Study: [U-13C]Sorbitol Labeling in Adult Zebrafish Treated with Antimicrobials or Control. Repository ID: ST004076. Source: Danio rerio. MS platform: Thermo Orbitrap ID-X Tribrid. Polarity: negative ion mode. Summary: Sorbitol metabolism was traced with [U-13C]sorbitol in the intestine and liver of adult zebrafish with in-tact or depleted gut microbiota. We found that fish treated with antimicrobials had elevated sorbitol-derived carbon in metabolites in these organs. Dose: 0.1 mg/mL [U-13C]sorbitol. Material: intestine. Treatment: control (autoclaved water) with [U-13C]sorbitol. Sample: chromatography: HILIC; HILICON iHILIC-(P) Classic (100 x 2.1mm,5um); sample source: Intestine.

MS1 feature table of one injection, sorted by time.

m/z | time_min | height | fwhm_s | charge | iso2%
115.040 | 6.58 | 6.6e3 | 17 | - | -
121.029 | 6.58 | 6.3e3 | 33 | - | -
82.041 | 6.58 | 3.8e3 | 22 | - | -
112.999 | 6.59 | 7.1e3 | 33 | - | -
146.966 | 6.60 | 9.7e4 | 16 | - | -
147.946 | 6.60 | 5.7e3 | 45 | - | -
217.003 | 6.62 | 4.2e4 | 48 | - | -
236.077 | 6.62 | 9.9e3 | 18 | - | -
202.079 | 6.62 | 7.8e3 | 27 | - | -
88.004 | 6.62 | 4.1e3 | 7 | - | -
187.072 | 6.62 | 4.0e3 | 13 | - | -
299.073 | 6.63 | 2.5e4 | 11 | - | -
289.176 | 6.63 | 5.3e3 | 11 | 1 | -
272.054 | 6.65 | 8.5e3 | 11 | 1 | -
125.900 | 6.66 | 2.7e4 | 22 | - | -
147.030 | 6.66 | 9.2e3 | 6 | - | -
248.973 | 6.66 | 8.1e3 | 47 | - | -
80.917 | 6.66 | 4.6e3 | 8 | - | -
165.036 | 6.68 | 7.9e3 | 7 | - | -
247.037 | 6.71 | 5.7e3 | 8 | - | -
236.079 | 6.71 | 4.6e3 | 8 | - | -
250.087 | 6.72 | 9.2e3 | 9 | - | -
221.122 | 6.72 | 5.8e3 | 11 | - | -
79.957 | 6.72 | 4.3e3 | 11 | - | -
138.023 | 6.74 | 1.0e5 | 4 | 1 | 2
116.035 | 6.74 | 1.9e4 | 18 | - | -
146.082 | 6.75 | 5.5e4 | 10 | 1 | -
181.072 | 6.75 | 3.4e4 | 7 | 1 | -
165.037 | 6.75 | 1.0e4 | 4 | - | -
223.068 | 6.75 | 9.1e3 | 8 | - | -
79.957 | 6.75 | 3.8e3 | 4 | - | -
117.019 | 6.76 | 1.0e4 | 26 | - | -
248.975 | 6.76 | 3.8e3 | 4 | - | -
87.045 | 6.77 | 6.8e4 | 4 | - | -
83.025 | 6.77 | 6.3e3 | 5 | - | -
223.070 | 6.77 | 5.9e3 | 4 | - | -
105.019 | 6.78 | 1.1e4 | 8 | - | -
131.032 | 6.79 | 8.1e3 | 5 | - | -
211.028 | 6.79 | 5.4e3 | 11 | - | -
222.129 | 6.79 | 4.9e3 | 7 | - | -
130.088 | 6.81 | 3.4e4 | 19 | - | -
118.993 | 6.81 | 5.1e3 | 11 | - | -
222.142 | 6.81 | 4.2e3 | 5 | - | -
121.031 | 6.83 | 6.1e3 | 7 | - | -
193.071 | 6.85 | 1.0e4 | 8 | 1 | -
253.092 | 6.87 | 9.5e3 | 10 | - | -
113.024 | 6.88 | 1.0e4 | 5 | - | -
256.067 | 6.88 | 7.4e3 | 8 | - | -
127.898 | 6.88 | 4.0e3 | 3 | - | -
174.958 | 6.89 | 4.3e3 | 14 | - | -
105.020 | 6.89 | 4.0e3 | 7 | - | -
229.048 | 6.90 | 5.2e3 | 8 | 1 | 42
121.031 | 6.90 | 4.8e3 | 13 | - | -
169.851 | 6.90 | 3.7e3 | 5 | - | -
204.124 | 6.91 | 4.8e3 | 8 | - | -
75.009 | 6.91 | 4.1e3 | 3 | - | -
226.998 | 6.91 | 3.7e3 | 4 | - | -
113.000 | 6.91 | 3.7e3 | 7 | - | -
218.139 | 6.93 | 7.2e3 | 9 | 1 | -
89.025 | 6.93 | 5.1e3 | 4 | - | -
117.020 | 6.94 | 4.7e3 | 4 | - | -
254.015 | 6.97 | 1.6e4 | 31 | - | -
78.919 | 6.97 | 1.5e4 | 14 | - | -
89.025 | 6.98 | 1.5e5 | 12 | - | -
80.917 | 6.98 | 1.7e4 | 12 | - | -
133.039 | 6.98 | 1.3e4 | 25 | - | -
83.025 | 6.98 | 4.5e3 | 4 | - | -
178.815 | 6.98 | 4.1e3 | 12 | - | -
180.068 | 6.99 | 7.7e3 | 5 | - | -
103.003 | 7.01 | 4.1e3 | 27 | - | -
146.966 | 7.04 | 7.9e4 | 10 | - | -
125.900 | 7.04 | 3.1e4 | 13 | - | -
115.041 | 7.04 | 3.7e3 | 7 | - | -
101.025 | 7.05 | 3.1e4 | 2 | - | -
132.868 | 7.07 | 8.7e3 | 14 | - | -
127.897 | 7.07 | 5.6e3 | 37 | - | -
180.060 | 7.07 | 4.2e3 | 4 | - | -
267.098 | 7.07 | 3.6e3 | 11 | - | -
125.900 | 7.08 | 3.6e4 | 5 | - | -
102.056 | 7.09 | 2.4e4 | 3 | - | -
157.125 | 7.09 | 4.4e3 | 5 | - | -
211.028 | 7.10 | 4.3e3 | 11 | - | -
262.069 | 7.11 | 5.2e3 | 10 | - | -
112.052 | 7.11 | 4.7e3 | 5 | - | -
71.014 | 7.12 | 2.4e4 | 5 | - | -
255.235 | 7.13 | 1.2e4 | 5 | - | -
360.131 | 7.14 | 1.4e4 | 7 | 1 | -
114.937 | 7.14 | 1.4e4 | 3 | - | -
119.037 | 7.14 | 7.0e3 | 9 | - | -
179.060 | 7.14 | 3.9e3 | 14 | - | -
161.046 | 7.15 | 7.2e4 | 9 | 1 | 7
101.025 | 7.16 | 9.4e4 | 6 | - | -
113.025 | 7.16 | 9.1e4 | 9 | 1 | -
143.035 | 7.16 | 6.7e4 | 10 | 1 | -
119.948 | 7.16 | 5.7e3 | 9 | - | -
311.098 | 7.16 | 4.1e3 | 11 | - | -
71.014 | 7.17 | 2.6e4 | 10 | - | -
367.106 | 7.17 | 4.4e3 | 8 | - | -
239.078 | 7.18 | 1.5e5 | 11 | 1 | 1
102.056 | 7.18 | 6.5e4 | 8 | - | -
152.996 | 7.19 | 4.2e3 | 11 | - | -
85.029 | 7.19 | 4.1e3 | 19 | - | -
214.066 | 7.20 | 1.2e5 | 8 | 1 | -
115.051 | 7.20 | 8.4e3 | 8 | - | -
118.993 | 7.20 | 5.5e3 | 7 | - | -
283.266 | 7.20 | 5.4e3 | 5 | - | -
162.984 | 7.21 | 6.0e3 | 3 | - | -
179.061 | 7.21 | 4.0e3 | 17 | - | -
243.057 | 7.21 | 3.9e3 | 10 | - | -
120.038 | 7.22 | 8.7e3 | 7 | - | -
159.077 | 7.22 | 5.2e3 | 10 | - | -
149.047 | 7.22 | 4.2e3 | 6 | - | -
240.083 | 7.23 | 3.6e3 | 13 | - | -
94.981 | 7.24 | 4.9e3 | 4 | - | -
99.009 | 7.26 | 4.2e3 | 5 | - | -
119.947 | 7.28 | 1.2e4 | 16 | - | -
105.019 | 7.29 | 1.3e4 | 8 | - | -
116.934 | 7.29 | 8.3e3 | 26 | - | -
94.926 | 7.29 | 5.9e3 | 3 | - | -
114.936 | 7.30 | 3.0e4 | 11 | - | -
189.088 | 7.31 | 3.9e3 | 11 | - | -
88.040 | 7.32 | 7.1e4 | 7 | - | -
180.030 | 7.32 | 2.2e4 | 10 | 1 | -
225.051 | 7.32 | 4.0e3 | 11 | - | -
164.035 | 7.34 | 4.2e3 | 10 | - | -
102.057 | 7.35 | 5.8e3 | 7 | - | -
123.902 | 7.36 | 1.3e5 | 7 | - | -
162.982 | 7.36 | 2.5e4 | 27 | 1 | -
156.992 | 7.36 | 4.9e3 | 20 | - | -
173.010 | 7.36 | 4.6e3 | 2 | - | -
112.052 | 7.37 | 5.2e3 | 4 | - | -
123.902 | 7.38 | 1.2e5 | 5 | - | -
254.017 | 7.38 | 7.7e3 | 3 | - | -
99.009 | 7.38 | 6.1e3 | 5 | - | -
94.981 | 7.39 | 4.1e3 | 5 | - | -
121.031 | 7.39 | 3.9e3 | 13 | - | -
136.863 | 7.40 | 5.8e3 | 9 | - | -
270.103 | 7.40 | 4.4e3 | 5 | - | -
248.975 | 7.40 | 3.7e3 | 45 | - | -
208.985 | 7.41 | 7.7e3 | 32 | - | -
195.812 | 7.41 | 6.9e3 | 6 | - | -
197.809 | 7.41 | 6.6e3 | 8 | - | -
175.072 | 7.41 | 5.2e3 | 10 | - | -
275.053 | 7.41 | 5.0e3 | 17 | - | -
195.811 | 7.42 | 1.1e4 | 7 | - | -
135.895 | 7.42 | 6.5e3 | 9 | - | -
199.806 | 7.42 | 4.9e3 | 7 | - | -
134.895 | 7.43 | 1.5e5 | 8 | - | -
228.994 | 7.43 | 4.8e4 | 6 | 1 | -
197.808 | 7.43 | 1.7e4 | 7 | - | -
199.805 | 7.43 | 6.0e3 | 8 | - | -
149.046 | 7.44 | 5.0e4 | 8 | 1 | -
208.987 | 7.44 | 4.5e3 | 5 | - | -
329.152 | 7.44 | 4.1e3 | 7 | - | -
162.840 | 7.44 | 3.6e3 | 8 | - | -
215.027 | 7.45 | 9.5e3 | 7 | - | -
99.009 | 7.45 | 5.6e3 | 8 | - | -
199.035 | 7.46 | 4.8e3 | 10 | - | -
245.043 | 7.47 | 3.8e3 | 8 | - | -
118.001 | 7.49 | 5.2e3 | 9 | - | -
92.928 | 7.50 | 8.0e4 | 8 | - | -
116.004 | 7.51 | 9.3e3 | 13 | - | -
142.998 | 7.51 | 6.9e3 | 14 | - | -
78.959 | 7.51 | 6.6e3 | 11 | - | -
118.993 | 7.51 | 4.1e3 | 4 | - | -
186.088 | 7.52 | 1.3e4 | 7 | - | -
195.088 | 7.52 | 5.3e3 | 8 | - | -
146.866 | 7.52 | 5.0e3 | 16 | - | -
78.959 | 7.53 | 3.8e3 | 8 | - | -
132.954 | 7.53 | 3.7e3 | 10 | - | -
246.057 | 7.53 | 3.7e3 | 23 | - | -
174.957 | 7.54 | 3.0e4 | 10 | - | -
98.967 | 7.54 | 2.0e4 | 27 | - | -
82.041 | 7.54 | 3.7e3 | 23 | - | -
96.970 | 7.55 | 1.1e5 | 22 | - | -
75.009 | 7.55 | 6.9e3 | 33 | - | -
99.009 | 7.55 | 5.3e3 | 6 | - | -
187.061 | 7.56 | 7.0e3 | 11 | - | -
208.934 | 7.56 | 4.5e3 | 10 | - | -
119.037 | 7.57 | 1.2e4 | 22 | - | -
237.088 | 7.57 | 9.2e3 | 8 | - | -
217.035 | 7.57 | 8.8e3 | 13 | - | -
140.976 | 7.57 | 5.0e3 | 8 | - | -
144.869 | 7.57 | 4.6e3 | 16 | - | -
192.958 | 7.57 | 4.3e3 | 22 | - | -
94.925 | 7.58 | 5.4e4 | 10 | - | -
135.030 | 7.59 | 1.3e5 | 7 | - | -
70.946 | 7.59 | 1.4e4 | 11 | - | -
173.093 | 7.59 | 1.0e4 | 9 | 1 | -
142.973 | 7.60 | 6.5e3 | 7 | - | -
72.943 | 7.60 | 4.5e3 | 4 | - | -
173.094 | 7.60 | 4.4e3 | 6 | - | -
377.086 | 7.60 | 3.9e3 | 12 | - | -
101.024 | 7.61 | 5.6e4 | 4 | - | -
116.972 | 7.61 | 9.7e3 | 24 | - | -
72.943 | 7.61 | 9.5e3 | 11 | - | -
83.025 | 7.63 | 3.7e3 | 4 | - | -
71.014 | 7.64 | 3.0e4 | 8 | - | -
239.078 | 7.65 | 1.3e5 | 9 | 1 | -
374.087 | 7.65 | 1.3e5 | 11 | 1 | 19
174.957 | 7.65 | 2.4e4 | 6 | - | -
167.013 | 7.65 | 1.4e4 | 11 | - | -
310.097 | 7.66 | 1.9e4 | 13 | - | -
101.025 | 7.67 | 7.1e4 | 7 | - | -
161.046 | 7.67 | 5.4e4 | 10 | - | -
116.004 | 7.67 | 4.0e3 | 10 | - | -
218.042 | 7.67 | 3.8e3 | 14 | - | -
143.035 | 7.68 | 4.7e4 | 9 | 1 | -
113.024 | 7.68 | 4.6e4 | 8 | 1 | -
94.925 | 7.68 | 4.3e4 | 10 | - | -
87.009 | 7.68 | 1.4e4 | 20 | - | -
160.842 | 7.69 | 8.2e3 | 15 | - | -
215.041 | 7.69 | 6.7e3 | 9 | - | -
179.059 | 7.69 | 5.1e3 | 9 | - | -
116.935 | 7.69 | 4.3e3 | 4 | - | -
117.020 | 7.69 | 3.7e3 | 14 | - | -
116.073 | 7.70 | 5.4e3 | 4 | 1 | -
179.061 | 7.70 | 4.8e3 | 8 | - | -
217.024 | 7.70 | 4.8e3 | 13 | - | -
258.182 | 7.70 | 4.1e3 | 10 | - | -
118.993 | 7.70 | 3.9e3 | 7 | - | -
215.027 | 7.71 | 1.1e4 | 4 | - | -
459.139 | 7.72 | 3.7e3 | 8 | - | -
136.863 | 7.73 | 5.9e3 | 3 | - | -
80.965 | 7.74 | 2.5e4 | 5 | - | -
217.035 | 7.74 | 8.3e3 | 9 | - | -
135.895 | 7.74 | 7.0e3 | 10 | - | -
123.902 | 7.75 | 1.2e5 | 3 | - | -
132.030 | 7.75 | 1.7e4 | 4 | - | -
127.897 | 7.75 | 8.9e3 | 36 | - | -
134.895 | 7.76 | 1.5e5 | 4 | - | -
242.052 | 7.76 | 5.3e4 | 8 | 1 | -
161.057 | 7.76 | 3.3e4 | 5 | 1 | -
129.019 | 7.76 | 2.1e4 | 5 | - | -
118.051 | 7.76 | 2.0e4 | 4 | - | -
110.976 | 7.76 | 1.4e4 | 4 | - | -
169.835 | 7.76 | 9.2e3 | 10 | - | -
130.957 | 7.76 | 9.2e3 | 24 | - | -
128.035 | 7.76 | 8.5e3 | 41 | - | -
213.017 | 7.76 | 4.6e3 | 7 | - | -
329.152 | 7.76 | 4.5e3 | 6 | 1 | 47
153.868 | 7.76 | 3.9e3 | 10 | - | -
136.892 | 7.77 | 3.5e4 | 6 | 1 | -
197.808 | 7.77 | 2.2e4 | 5 | - | -
167.836 | 7.77 | 1.1e4 | 10 | - | -
191.019 | 7.77 | 9.8e3 | 8 | - | -
169.834 | 7.77 | 9.0e3 | 9 | 1 | 64
227.999 | 7.77 | 6.3e3 | 8 | - | -
162.839 | 7.77 | 6.1e3 | 29 | - | -
199.806 | 7.77 | 5.7e3 | 7 | - | -
123.902 | 7.78 | 1.4e5 | 3 | - | -
195.811 | 7.78 | 1.5e4 | 6 | - | -
205.083 | 7.78 | 1.0e4 | 7 | - | -
199.805 | 7.78 | 8.5e3 | 6 | - | -
132.868 | 7.79 | 3.3e4 | 20 | - | -
174.957 | 7.79 | 2.3e4 | 10 | - | -
119.947 | 7.79 | 1.0e4 | 7 | - | -
112.052 | 7.79 | 8.3e3 | 2 | - | -
99.009 | 7.79 | 5.6e3 | 4 | - | -
130.087 | 7.80 | 3.1e4 | 13 | - | -
254.015 | 7.80 | 1.6e4 | 7 | 1 | -
194.032 | 7.80 | 6.1e3 | 5 | - | -
146.966 | 7.81 | 2.9e4 | 5 | - | -
136.863 | 7.81 | 6.1e3 | 7 | - | -
201.027 | 7.81 | 3.9e3 | 7 | - | -
123.902 | 7.82 | 1.5e5 | 7 | - | -
125.900 | 7.82 | 8.0e4 | 36 | - | -
162.982 | 7.82 | 3.1e4 | 9 | - | -
73.029 | 7.82 | 2.4e4 | 43 | - | -
68.996 | 7.82 | 2.3e4 | 10 | - | -
134.866 | 7.82 | 1.4e4 | 7 | - | -
83.025 | 7.82 | 1.1e4 | 10 | - | -
114.936 | 7.83 | 2.5e4 | 6 | - | -
156.991 | 7.83 | 1.0e4 | 13 | - | -
116.934 | 7.83 | 8.0e3 | 11 | - | -
168.078 | 7.84 | 1.1e4 | 7 | - | -
174.040 | 7.84 | 4.8e3 | 7 | - | -
87.009 | 7.85 | 5.9e3 | 5 | - | -
188.020 | 7.85 | 4.1e3 | 4 | - | -
89.025 | 7.86 | 1.4e5 | 5 | - | -
166.039 | 7.86 | 2.0e4 | 8 | 1 | 29
297.109 | 7.86 | 1.3e4 | 9 | 1 | 40
168.079 | 7.87 | 4.1e3 | 4 | - | -
68.996 | 7.88 | 5.0e3 | 3 | - | -
132.869 | 7.89 | 3.8e3 | 4 | - | -
89.044 | 7.90 | 1.3e5 | 2 | - | -
89.025 | 7.91 | 9.4e4 | 4 | - | -
117.020 | 7.91 | 1.2e4 | 6 | - | -
130.054 | 7.91 | 9.5e3 | 3 | - | -
212.067 | 7.91 | 8.9e3 | 12 | 1 | -
130.067 | 7.91 | 8.2e3 | 11 | - | -
165.042 | 7.92 | 1.2e4 | 4 | - | -
166.040 | 7.93 | 6.9e3 | 8 | - | -
392.202 | 7.95 | 3.9e4 | 6 | - | -
262.135 | 7.95 | 5.9e3 | 7 | 1 | -
131.066 | 7.96 | 1.5e5 | 10 | 1 | -
112.052 | 7.96 | 4.1e4 | 9 | 1 | -
212.065 | 7.97 | 1.3e4 | 13 | - | -
283.114 | 7.97 | 9.9e3 | 13 | 1 | -
89.037 | 7.97 | 7.7e3 | 12 | - | -
243.101 | 7.97 | 6.2e3 | 8 | 1 | -
88.045 | 7.97 | 6.0e3 | 5 | - | -
88.045 | 7.97 | 4.0e3 | 8 | - | -
523.272 | 7.97 | 3.9e3 | 7 | - | -
117.019 | 7.99 | 1.7e4 | 15 | - | -
243.099 | 7.99 | 8.1e3 | 11 | 1 | -
165.041 | 8.02 | 9.1e4 | 7 | - | -
116.072 | 8.03 | 4.8e3 | 7 | - | -
118.052 | 8.04 | 5.4e4 | 3 | - | -
125.900 | 8.04 | 3.1e4 | 2 | - | -
94.981 | 8.04 | 9.0e3 | 5 | - | -
120.038 | 8.06 | 5.3e3 | 5 | - | -
170.043 | 8.06 | 5.0e3 | 8 | - | -
174.958 | 8.07 | 7.5e3 | 11 | - | -
226.998 | 8.07 | 6.8e3 | 24 | - | -
366.104 | 8.08 | 7.7e3 | 8 | 1 | -
170.045 | 8.08 | 3.8e3 | 4 | - | -
387.165 | 8.09 | 8.2e3 | 8 | 1 | -
132.869 | 8.09 | 3.8e3 | 9 | - | -
254.015 | 8.10 | 1.4e4 | 18 | - | -
89.025 | 8.11 | 1.2e5 | 4 | - | -
164.039 | 8.11 | 5.1e3 | 9 | - | -
87.009 | 8.11 | 3.7e3 | 11 | - | -
147.030 | 8.12 | 1.4e4 | 29 | - | -
236.005 | 8.12 | 3.7e3 | 13 | - | -
99.009 | 8.13 | 1.0e4 | 4 | - | -
135.033 | 8.13 | 5.5e3 | 5 | - | -
136.033 | 8.14 | 8.4e3 | 11 | - | -
73.030 | 8.15 | 1.6e4 | 19 | - | -
74.025 | 8.16 | 1.3e5 | 6 | 1 | -
242.080 | 8.16 | 5.3e4 | 8 | - | -
89.025 | 8.17 | 1.1e5 | 3 | - | -
375.154 | 8.17 | 1.0e4 | 7 | 1 | -
292.072 | 8.17 | 5.1e3 | 8 | - | -
118.993 | 8.17 | 4.4e3 | 11 | - | -
211.001 | 8.17 | 4.2e3 | 8 | - | -
200.056 | 8.17 | 3.8e3 | 7 | - | -
142.021 | 8.17 | 3.7e3 | 6 | - | -
203.051 | 8.18 | 9.0e3 | 3 | - | -
156.992 | 8.18 | 4.4e3 | 24 | - | -
455.098 | 8.18 | 3.7e3 | 10 | - | -
120.038 | 8.19 | 1.0e4 | 11 | 1 | -
130.087 | 8.20 | 2.4e4 | 21 | - | -
316.126 | 8.20 | 4.1e3 | 3 | - | -
258.182 | 8.20 | 4.1e3 | 11 | - | -
203.061 | 8.21 | 4.5e4 | 10 | 1 | -
119.037 | 8.21 | 1.4e4 | 3 | - | -
83.025 | 8.21 | 7.0e3 | 19 | - | -
200.054 | 8.21 | 5.2e3 | 10 | - | -
74.026 | 8.21 | 5.1e3 | 5 | - | -
460.159 | 8.21 | 3.7e3 | 7 | - | -
99.009 | 8.22 | 1.1e5 | 5 | - | -
114.936 | 8.22 | 2.3e4 | 13 | - | -
115.040 | 8.22 | 5.0e3 | 10 | - | -
145.014 | 8.23 | 6.2e3 | 10 | - | -
74.025 | 8.24 | 8.4e4 | 3 | - | -
125.900 | 8.24 | 5.1e4 | 17 | - | -
174.957 | 8.24 | 2.3e4 | 17 | - | -
68.996 | 8.24 | 1.5e4 | 17 | - | -
87.009 | 8.24 | 9.4e3 | 13 | - | -
201.025 | 8.24 | 5.7e3 | 20 | - | -
123.902 | 8.25 | 1.1e5 | 21 | - | -
182.989 | 8.25 | 5.0e4 | 17 | - | -
156.991 | 8.25 | 1.1e4 | 17 | - | -
75.009 | 8.25 | 9.5e3 | 18 | - | -
116.934 | 8.25 | 7.1e3 | 12 | - | -
134.895 | 8.25 | 5.2e3 | 10 | - | -
147.946 | 8.25 | 5.1e3 | 22 | - | -
203.068 | 8.25 | 4.7e3 | 2 | - | -
217.003 | 8.26 | 2.5e4 | 19 | - | -
94.981 | 8.26 | 1.7e4 | 22 | - | -
146.966 | 8.26 | 1.0e4 | 15 | - | -
288.033 | 8.26 | 8.5e3 | 6 | 1 | -
407.120 | 8.26 | 8.1e3 | 7 | 1 | -
254.017 | 8.26 | 7.7e3 | 7 | 1 | -
112.052 | 8.26 | 6.6e3 | 2 | - | -
285.059 | 8.26 | 5.9e3 | 7 | 1 | -
153.019 | 8.26 | 4.1e3 | 11 | - | -
129.020 | 8.26 | 3.6e3 | 3 | - | -
99.009 | 8.27 | 1.3e5 | 7 | 1 | -
108.012 | 8.27 | 5.0e3 | 6 | - | -
145.050 | 8.27 | 4.2e3 | 17 | - | -
429.101 | 8.27 | 3.8e3 | 5 | - | -
155.002 | 8.28 | 1.4e5 | 10 | - | -
266.052 | 8.28 | 1.2e5 | 7 | 1 | 1
171.030 | 8.28 | 5.3e4 | 8 | 1 | -
129.019 | 8.28 | 1.1e4 | 12 | - | -
120.039 | 8.28 | 8.9e3 | 4 | 1 | -
119.037 | 8.28 | 6.8e3 | 15 | - | -
395.083 | 8.28 | 5.2e3 | 8 | - | -
167.021 | 8.29 | 1.3e5 | 5 | 1 | -
185.045 | 8.29 | 6.7e3 | 8 | - | -
157.124 | 8.29 | 5.5e3 | 7 | - | -
79.957 | 8.30 | 7.3e3 | 3 | - | -
127.040 | 8.30 | 6.3e3 | 11 | - | -
113.024 | 8.30 | 4.7e3 | 11 | - | -
189.088 | 8.30 | 3.7e3 | 6 | - | -
130.062 | 8.31 | 1.7e4 | 2 | - | -
317.049 | 8.31 | 5.6e3 | 10 | - | -
350.053 | 8.31 | 4.6e3 | 4 | - | -
